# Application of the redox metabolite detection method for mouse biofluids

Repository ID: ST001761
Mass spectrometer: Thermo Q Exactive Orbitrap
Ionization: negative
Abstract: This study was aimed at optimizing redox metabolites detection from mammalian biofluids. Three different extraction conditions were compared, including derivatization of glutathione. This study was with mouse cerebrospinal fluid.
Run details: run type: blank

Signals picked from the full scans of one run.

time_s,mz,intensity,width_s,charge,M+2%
114,252.138,4.5e4,16,-,-
114,305.215,4.5e4,9,-,-
114,243.090,4.4e4,16,-,-
114,221.121,3.6e4,3,-,-
114,109.079,3.6e4,10,-,-
114,283.259,3.4e4,3,-,-
114,298.946,3.4e4,3,-,-
114,92.027,3.3e4,9,-,-
114,240.061,3.3e4,7,-,-
114,323.165,3.1e4,12,-,-
114,238.158,3.1e4,7,-,-
114,119.052,3.0e4,7,-,-
114,345.069,2.9e4,9,-,-
115,264.168,2.8e5,6,-,-
115,237.148,2.4e5,4,-,-
115,328.165,2.0e5,5,1,-
115,313.087,1.1e5,5,-,-
115,239.164,9.9e4,4,-,-
115,154.085,9.4e4,9,-,-
115,154.097,8.8e4,6,-,-
115,237.158,8.5e4,2,-,-
115,328.026,7.3e4,5,-,-
115,251.172,5.2e4,5,-,-
115,390.167,4.7e4,5,-,-
115,367.369,3.5e4,4,-,-
115,86.026,3.5e4,10,-,-
115,240.065,3.1e4,5,-,-
115,356.182,2.8e4,4,-,-
116,330.181,2.8e5,6,1,-
116,307.175,2.6e5,5,1,21
116,241.224,2.2e5,6,-,-
116,448.225,7.7e4,5,-,-
116,309.154,3.2e4,6,-,-
117,143.917,3.9e5,36,-,-
117,253.224,3.8e5,6,1,-
117,325.194,3.6e5,6,1,-
117,311.178,3.4e5,4,-,-
117,397.210,3.2e5,6,1,-
117,256.243,3.2e5,5,-,-
117,265.155,3.1e5,6,-,-
